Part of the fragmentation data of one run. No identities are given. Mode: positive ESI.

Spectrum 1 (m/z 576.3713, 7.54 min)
59.055   1
87.049   1
103.044   1
108.091   1
115.081   1
117.097   2
131.076   2
175.138   2
233.180   1
313.196   1
375.203   2
415.231   1
433.244   1
540.358   4
540.863   3
541.367   1
547.364   1
547.866   2
549.332   1
573.340   1
574.379   1
576.369   100

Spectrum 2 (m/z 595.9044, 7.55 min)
103.044   58
117.095   100
131.074   44
157.109   27
175.136   82
285.134   24
303.143   31
313.198   26
361.186   47
371.242   25
419.223   32
477.264   41
478.271   27
487.323   27
535.312   50
562.373   88
562.882   56
563.372   28
569.379   100
569.882   66
592.896   33
593.358   50

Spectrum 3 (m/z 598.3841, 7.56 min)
81.036   1
99.086   1
103.044   1
117.095   3
131.074   1
175.139   1
233.184   1
303.146   1
313.200   1
361.189   2
419.230   2
477.271   1
535.308   1
562.373   2
562.878   2
569.383   2
569.884   2
570.380   1
593.349   2
595.454   1
596.336   1
598.384   100

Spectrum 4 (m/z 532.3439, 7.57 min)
103.080   2
117.097   2
131.075   7
403.242   2
447.294   1
467.315   2
496.333   37
496.834   24
497.337   8
497.833   2
505.333   2
532.344   100

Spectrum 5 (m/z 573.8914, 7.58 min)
81.075   16
99.085   17
103.044   50
117.097   56
135.120   17
157.123   23
175.137   38
276.072   18
313.202   21
317.167   17
375.200   24
389.253   18
433.241   43
491.284   38
540.358   28
540.859   20
541.353   17
547.371   100
547.866   36
549.333   31
550.325   20
572.334   39

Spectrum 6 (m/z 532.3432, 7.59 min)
103.081   2
131.075   7
161.136   2
175.131   2
201.102   3
259.149   3
461.269   2
487.323   2
496.271   3
496.331   43
496.836   26
497.338   11
497.833   3
532.344   100

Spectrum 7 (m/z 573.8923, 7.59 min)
103.042   70
109.104   37
117.097   100
121.107   31
131.075   52
157.127   38
175.138   48
276.068   53
375.207   62
389.254   31
433.250   54
491.283   42
492.284   28
540.354   62
540.859   45
547.365   63
547.869   41
549.325   64
570.384   31
571.326   32
571.393   39
572.338   42

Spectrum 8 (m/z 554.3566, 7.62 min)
99.085   1
117.096   3
131.073   1
133.091   2
145.089   1
157.128   1
175.138   2
291.221   1
313.202   1
331.176   2
371.223   1
389.217   1
447.271   1
487.329   1
505.305   2
518.353   1
525.351   3
525.859   2
526.362   2
551.343   1
552.357   1
554.355   100

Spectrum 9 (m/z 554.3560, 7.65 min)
117.095   1
131.078   2
145.089   1
175.135   1
389.218   2
429.285   1
447.261   2
505.303   2
518.346   3
525.357   7
525.852   4
526.361   2
554.358   100

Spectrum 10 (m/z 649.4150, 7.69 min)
103.046   1
117.096   5
131.075   13
175.137   3
233.179   2
403.244   1
445.286   1
613.415   8
613.910   11
614.412   5
620.421   2
620.923   1
646.409   2
646.895   1
647.447   3
649.417   100

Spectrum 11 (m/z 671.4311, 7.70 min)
117.096   3
131.074   1
157.108   1
157.125   1
158.078   1
175.137   2
233.177   1
255.159   1
270.034   1
313.201   1
348.291   2
389.250   1
391.196   2
507.278   1
565.325   2
635.418   2
635.928   2
636.413   2
642.932   1
643.435   1
669.440   1
671.429   100

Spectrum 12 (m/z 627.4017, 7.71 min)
103.044   2
117.095   4
131.076   5
165.094   1
175.138   2
233.177   1
317.186   2
330.203   1
335.194   2
348.289   2
361.192   1
419.226   1
477.268   1
526.258   1
591.337   1
591.393   5
591.896   3
592.392   2
598.403   1
624.436   1
625.408   1
627.403   100

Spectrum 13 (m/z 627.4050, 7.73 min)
87.050   1
103.081   1
117.097   3
131.074   1
157.111   1
157.129   1
175.137   2
233.181   1
303.149   1
335.190   1
361.187   1
371.238   1
419.230   1
447.291   1
487.328   1
535.309   1
591.397   2
591.897   2
593.362   1
598.399   1
598.900   2
627.402   100

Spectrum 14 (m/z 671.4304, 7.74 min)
99.086   3
117.095   3
131.078   1
157.110   2
175.138   4
235.119   1
291.223   1
313.202   1
331.214   2
348.290   2
371.234   1
389.255   1
391.196   2
447.290   1
449.247   2
507.277   1
623.356   1
635.421   2
635.904   2
642.418   2
642.936   2
671.429   100

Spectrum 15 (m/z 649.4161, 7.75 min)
87.047   1
99.085   1
103.045   1
117.096   6
131.074   1
175.136   2
233.180   1
347.171   2
389.256   2
405.207   1
463.253   1
471.382   2
521.299   1
579.334   1
580.338   1
613.402   2
620.413   2
620.910   2
637.374   3
638.388   1
647.410   2
649.417   100

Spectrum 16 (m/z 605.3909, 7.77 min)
99.085   2
103.043   2
117.095   3
131.075   1
157.126   1
165.096   6
175.137   2
233.177   1
313.199   1
317.158   1
375.203   1
433.239   1
491.283   1
549.326   1
569.385   2
569.868   1
576.386   2
576.884   1
577.389   1
602.368   2
603.418   1
605.390   100

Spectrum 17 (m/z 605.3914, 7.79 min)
103.044   1
117.096   3
131.075   1
157.127   1
165.094   5
175.136   3
233.181   1
375.205   1
389.259   1
433.243   2
447.298   1
471.343   2
491.287   2
549.331   1
569.378   1
569.879   1
570.394   1
576.382   3
576.891   2
602.397   1
603.423   1
605.391   100

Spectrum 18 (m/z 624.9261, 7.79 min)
99.084   16
103.045   31
117.096   46
147.069   16
157.123   17
175.136   27
205.110   25
233.177   25
361.183   30
389.254   18
419.229   30
477.278   19
535.315   23
591.396   22
591.894   17
593.355   31
598.408   24
598.904   21
621.410   39
621.896   21
622.028   100
623.037   17

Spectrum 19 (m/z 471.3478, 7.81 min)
107.092   5
321.282   6
469.343   7
471.346   100

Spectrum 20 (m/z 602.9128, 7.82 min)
103.044   79
117.096   94
131.074   39
133.107   38
165.096   53
175.137   62
233.179   44
265.048   41
317.155   46
339.297   43
375.198   42
389.262   36
433.244   81
447.299   42
491.282   63
549.325   60
569.385   43
576.386   90
576.891   100
599.411   57
599.909   71
601.372   38

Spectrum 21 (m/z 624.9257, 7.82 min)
99.084   24
103.044   20
117.095   53
123.122   11
131.075   33
157.127   18
175.138   29
233.178   21
303.149   12
313.203   15
361.185   11
419.227   19
477.266   14
535.311   18
591.392   11
598.400   15
598.904   25
621.416   45
621.916   13
622.029   100
622.399   14
623.359   14

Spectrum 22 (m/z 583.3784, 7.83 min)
87.050   1
99.084   2
117.096   4
119.091   1
131.073   2
145.089   1
175.139   3
233.181   2
331.177   1
339.292   1
389.216   1
389.256   2
411.280   1
447.258   2
528.343   2
547.367   2
547.870   1
548.364   1
554.378   7
554.872   3
580.378   1
583.377   100

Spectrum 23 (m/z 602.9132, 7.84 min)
99.087   45
103.042   55
115.081   36
117.097   49
131.076   43
175.135   100
255.156   34
265.048   42
313.201   52
317.164   40
375.200   38
389.253   42
491.284   42
542.685   34
555.305   44
569.386   51
569.881   35
576.389   66
599.402   61
599.901   34
601.335   37
601.391   48

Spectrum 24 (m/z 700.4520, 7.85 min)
103.080   2
117.094   6
131.074   19
132.080   2
175.139   4
229.158   3
233.178   3
306.285   3
371.246   2
664.444   10
664.938   6
665.451   2
665.927   2
696.923   3
700.450   100

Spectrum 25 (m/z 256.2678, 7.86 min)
88.082   10
102.098   5
158.159   3
256.267   100

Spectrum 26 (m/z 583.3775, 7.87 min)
117.095   3
131.073   2
145.093   2
175.136   2
176.143   1
233.181   1
331.207   1
339.296   2
371.242   1
389.214   1
389.256   1
447.264   3
505.295   2
528.333   1
554.312   1
554.374   5
554.878   2
555.381   1
563.338   2
583.378   100

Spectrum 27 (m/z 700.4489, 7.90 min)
87.050   1
103.044   2
108.091   2
117.097   4
131.074   2
133.091   1
157.127   2
158.079   2
175.138   4
186.128   3
313.204   2
389.253   2
391.201   1
507.282   1
623.367   1
640.418   1
664.453   3
664.942   1
671.451   2
671.955   2
681.420   1
700.451   100

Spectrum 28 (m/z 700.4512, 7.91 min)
99.086   1
103.043   1
115.081   2
117.095   6
131.076   1
157.125   1
175.138   3
186.128   2
233.178   2
331.214   1
333.154   2
389.252   2
391.199   1
449.244   2
507.276   2
565.326   1
623.363   2
624.365   1
671.444   2
671.955   1
681.403   3
700.451   100

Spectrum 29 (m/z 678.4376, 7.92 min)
87.048   1
115.078   1
117.096   4
131.075   2
157.106   1
157.127   2
163.103   1
175.137   4
191.095   1
233.182   2
291.223   1
313.203   1
347.172   1
389.249   1
405.213   1
579.339   1
637.384   1
642.428   2
649.438   2
649.938   2
676.417   1
678.438   100

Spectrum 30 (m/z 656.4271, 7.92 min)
99.084   1
103.043   1
103.078   1
108.092   1
117.095   3
131.075   3
175.137   2
233.184   2
313.208   1
361.184   1
419.228   1
447.292   1
535.315   2
593.360   1
620.419   2
620.917   2
621.420   1
627.419   2
627.929   1
651.394   2
653.402   1
656.424   100

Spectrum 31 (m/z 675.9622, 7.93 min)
103.042   18
117.096   68
133.089   18
157.107   27
175.137   100
186.129   21
215.153   17
233.176   49
313.202   21
405.216   25
463.246   20
521.299   19
579.340   18
637.383   23
642.385   18
642.435   22
642.934   36
649.439   37
649.929   18
672.446   44
672.939   25
673.412   21

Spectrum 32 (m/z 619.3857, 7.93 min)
103.082   3
117.058   2
117.093   3
131.075   9
175.139   2
539.993   2
554.365   2
563.341   2
583.378   27
583.878   14
584.382   11
590.386   6
590.891   2
616.381   4
617.382   3
617.446   3
619.388   100

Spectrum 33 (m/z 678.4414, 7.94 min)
81.037   1
87.049   1
99.083   2
103.044   2
117.097   5
131.074   1
157.126   1
175.137   3
233.178   1
313.202   1
347.172   2
389.253   1
405.213   1
429.286   1
463.252   2
521.295   1
579.337   2
637.377   2
649.436   2
649.936   1
650.442   1
678.438   100

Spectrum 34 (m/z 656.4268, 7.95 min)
103.043   1
108.092   1
117.096   6
131.076   1
157.109   1
175.138   3
186.129   1
233.178   2
361.189   1
389.256   1
419.230   1
477.267   2
535.313   2
593.356   1
620.416   2
620.914   1
621.418   1
627.419   2
627.931   1
651.389   1
653.395   1
656.424   100

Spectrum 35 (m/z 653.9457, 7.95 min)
87.049   18
99.085   23
103.044   29
117.096   100
131.075   26
157.108   30
175.136   71
186.128   23
215.148   18
233.178   39
313.201   19
361.191   27
389.252   19
419.229   39
477.269   34
535.315   26
593.356   34
620.410   19
627.427   24
627.928   29
650.427   42
651.404   44

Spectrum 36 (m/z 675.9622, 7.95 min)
87.049   46
103.043   32
115.079   24
117.097   90
157.127   27
175.137   100
177.119   25
186.129   27
233.179   55
313.203   29
331.209   23
347.173   29
447.294   25
463.246   31
521.292   34
579.330   42
637.372   45
649.436   43
649.927   25
672.454   80
672.955   65
674.397   26

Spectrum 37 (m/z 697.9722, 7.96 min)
117.096   17
175.138   33
186.127   8
233.179   15
235.121   9
291.223   9
331.211   8
367.204   8
389.257   13
447.297   8
449.235   8
565.320   7
623.369   9
671.946   9
681.403   11
693.464   9
693.965   19
694.464   100
694.965   36
695.465   20
695.980   11
696.419   8

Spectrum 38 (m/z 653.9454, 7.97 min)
81.036   14
99.085   19
103.044   32
117.095   100
157.108   27
157.125   21
175.138   62
186.128   18
205.114   22
233.180   31
361.182   24
389.254   16
419.226   33
477.269   40
535.315   20
593.353   24
596.063   14
620.414   19
627.420   47
627.922   37
650.426   20
651.390   22

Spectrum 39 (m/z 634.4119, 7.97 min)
87.050   1
103.044   1
117.096   4
131.075   1
175.137   3
233.182   1
331.214   1
337.238   1
353.232   1
371.244   1
375.198   1
389.261   1
433.242   3
491.291   1
549.328   2
598.399   1
605.414   2
605.911   1
607.366   1
631.393   1
632.452   1
634.412   100

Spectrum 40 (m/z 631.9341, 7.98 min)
87.047   28
99.085   31
103.045   28
108.090   28
117.096   65
175.137   100
186.127   26
219.128   23
233.178   36
255.160   22
337.238   33
371.239   23
375.204   24
389.253   26
433.246   34
491.291   35
549.331   28
598.889   20
605.412   76
605.909   54
607.361   22
630.379   24

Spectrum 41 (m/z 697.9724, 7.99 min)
99.085   21
103.045   15
108.090   9
115.079   12
117.095   15
131.075   19
158.078   16
175.139   10
186.127   10
333.154   10
367.191   8
389.262   9
507.281   9
671.443   10
671.965   9
681.414   11
693.964   26
694.467   100
694.967   44
695.473   28

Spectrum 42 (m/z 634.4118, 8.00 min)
87.048   2
103.044   2
117.094   4
131.074   1
157.126   2
175.138   2
233.177   1
313.200   1
353.232   1
375.203   2
389.252   2
433.244   3
447.294   1
491.282   3
549.325   2
599.400   1
605.413   3
605.918   2
607.372   2
631.412   1
631.454   2
634.411   100

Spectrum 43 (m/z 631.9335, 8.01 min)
87.049   44
103.044   84
108.092   28
117.096   100
175.138   55
233.176   47
313.204   57
317.162   30
353.227   37
357.191   28
375.201   58
389.256   49
433.242   54
491.281   59
549.326   35
605.408   77
605.904   29
607.366   32
628.422   61
628.918   28
629.439   46
630.371   38

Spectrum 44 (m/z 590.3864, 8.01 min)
95.091   3
117.097   8
131.075   11
149.102   3
167.115   3
175.138   5
403.233   3
411.370   3
447.300   5
461.277   3
505.331   4
532.696   4
533.019   3
554.372   43
554.881   39
555.370   6
587.423   7
590.382   100

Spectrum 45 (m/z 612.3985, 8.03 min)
87.050   2
99.085   2
117.096   6
131.075   3
175.139   3
277.217   2
279.236   3
280.240   1
331.176   2
447.258   2
552.370   2
563.332   2
583.405   3
583.899   3
612.399   100

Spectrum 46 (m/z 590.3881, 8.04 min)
99.086   6
109.104   4
117.094   8
131.072   10
133.091   4
157.108   4
157.125   5
175.137   7
389.248   5
411.367   12
412.366   5
447.293   5
532.686   6
554.375   41
554.877   24
587.390   6
588.405   5
590.384   100

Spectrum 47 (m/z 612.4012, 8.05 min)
115.081   2
117.060   2
117.095   4
131.076   2
157.108   2
175.138   2
186.125   1
233.178   2
279.237   1
331.182   1
389.213   2
389.258   2
447.258   2
447.303   2
505.287   1
545.370   1
563.337   1
583.393   6
583.899   3
584.399   2
592.383   1
612.400   100

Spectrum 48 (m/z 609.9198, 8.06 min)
81.037   14
117.057   28
117.096   45
157.127   21
175.139   31
186.114   15
255.161   18
279.236   39
313.205   19
331.180   23
371.244   22
389.223   26
389.261   14
447.259   43
505.294   16
505.344   15
583.393   100
583.899   41
606.906   29
607.060   17
607.360   23
608.360   18

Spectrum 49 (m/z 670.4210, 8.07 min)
81.038   7
103.042   5
117.094   12
131.074   16
133.092   7
175.136   5
233.176   7
255.163   9
257.139   7
463.256   6
634.414   24
634.918   26
667.414   13
667.485   15
668.424   9
668.506   7
670.421   100

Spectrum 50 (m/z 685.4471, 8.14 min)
87.049   2
103.044   2
117.096   5
131.075   1
157.110   2
175.138   5
186.129   2
233.178   3
313.201   2
361.187   2
389.253   2
390.257   1
419.230   2
477.271   1
535.311   2
593.357   2
649.937   1
651.388   1
656.434   1
683.433   1
683.474   2
685.446   100

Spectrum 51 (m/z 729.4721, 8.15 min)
99.085   2
117.096   7
131.074   2
133.090   2
157.109   3
157.128   2
175.138   8
186.128   3
215.146   2
233.176   2
313.204   2
333.157   2
389.254   2
391.199   2
447.293   2
449.236   2
507.289   2
565.325   2
623.360   3
681.407   2
700.470   2
729.472   100

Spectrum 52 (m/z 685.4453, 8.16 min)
99.084   2
103.044   1
117.095   6
147.071   1
175.137   4
186.129   2
233.179   3
313.201   2
331.213   1
361.187   2
371.245   1
389.255   2
419.228   2
447.297   2
477.267   2
535.313   2
593.353   2
651.394   2
656.447   1
656.941   1
683.477   1
685.445   100

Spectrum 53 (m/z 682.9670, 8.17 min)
99.085   23
103.043   40
117.095   100
157.130   19
175.137   69
186.125   23
233.180   36
313.205   19
331.215   17
361.188   24
371.245   28
389.254   19
419.227   23
447.298   23
477.267   25
535.314   24
593.353   37
651.403   18
656.438   22
679.461   61
680.465   15
681.445   23

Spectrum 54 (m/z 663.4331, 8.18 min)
87.049   1
99.086   2
117.096   5
157.108   2
157.126   2
161.085   2
175.138   3
186.128   1
313.203   2
331.212   1
375.205   2
389.253   3
491.286   3
505.342   1
549.326   2
555.851   1
607.361   2
634.429   2
634.931   2
660.464   2
661.460   7
663.433   100

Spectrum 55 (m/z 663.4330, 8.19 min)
99.087   1
103.042   2
117.095   4
157.111   1
157.126   1
175.137   2
215.153   1
233.180   2
317.162   1
331.213   1
375.202   1
389.253   2
433.240   3
447.298   1
491.280   2
549.326   2
607.366   1
634.433   2
634.934   1
661.410   1
661.464   5
663.433   100

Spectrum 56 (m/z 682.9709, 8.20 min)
103.044   33
115.080   13
117.095   56
147.069   20
157.127   22
175.136   71
205.113   23
233.184   16
313.204   30
331.211   25
361.186   16
389.253   23
401.344   14
419.231   14
477.274   33
535.316   24
593.346   17
651.391   24
656.437   23
679.458   100
679.961   49
681.456   24

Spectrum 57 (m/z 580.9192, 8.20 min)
117.096   93
133.094   31
175.139   76
233.180   37
313.199   40
314.205   29
331.212   56
371.247   39
389.257   100
390.257   31
429.284   33
447.295   50
448.308   39
505.336   78
563.389   55
564.380   37
579.357   31

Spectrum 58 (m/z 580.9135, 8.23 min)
115.081   37
117.097   64
131.076   32
133.093   33
175.138   67
313.198   23
331.210   50
371.241   38
389.255   100
403.228   25
447.295   59
505.339   47
561.359   23
563.394   36
565.381   34
577.361   27
579.362   37

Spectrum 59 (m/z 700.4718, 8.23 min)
103.043   6
115.080   6
117.097   13
131.074   22
133.091   6
157.108   5
175.138   11
233.180   11
303.239   5
306.283   6
389.249   6
423.324   4
447.297   6
505.337   5
565.352   4
663.432   18
663.931   14
681.444   4
696.941   4
697.437   8
698.434   4
700.470   100

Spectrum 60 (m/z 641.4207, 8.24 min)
117.060   1
117.095   3
131.075   2
157.127   1
175.138   1
186.127   2
233.178   2
331.180   2
389.252   2
447.258   3
505.302   2
563.351   2
564.353   1
581.385   3
581.715   1
605.443   1
612.412   4
612.906   2
621.397   2
639.357   1
639.426   2
641.419   100

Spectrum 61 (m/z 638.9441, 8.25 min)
99.085   40
117.060   45
117.095   93
157.111   30
175.137   100
313.199   26
331.184   27
371.240   26
389.220   29
389.256   27
447.266   48
447.314   29
505.314   43
563.355   28
582.057   31
612.415   59
612.917   84
613.426   52
621.383   26
635.411   48
635.744   31
636.397   31

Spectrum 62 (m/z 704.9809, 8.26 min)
99.081   17
117.095   42
131.074   23
157.108   12
157.125   22
165.090   16
175.136   34
233.180   16
242.288   19
255.159   19
405.216   17
423.331   15
645.097   16
671.439   15
678.451   18
700.954   14
701.472   100
701.976   53
703.445   36

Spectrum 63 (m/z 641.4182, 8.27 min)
59.056   1
81.077   1
115.081   1
117.095   4
157.109   2
175.138   2
186.129   1
255.159   1
313.200   1
331.214   1
389.220   2
389.253   2
390.257   1
447.267   2
460.812   1
505.300   2
563.339   2
612.417   4
612.912   2
613.415   2
621.369   2
641.418   100

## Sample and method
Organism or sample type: Mus musculus
Acquired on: impact
Latitude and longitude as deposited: 32.84 N, 117.26 W
Extract: 50% methanol
Health: Chagas disease (infected)
Infection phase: post
Material: feces
Method: LC-MS C18 positive ESI, maXis Impact
Treatment: Trypanosoma cruzi infection (CL+Luc)
Time: day 14 post-infection
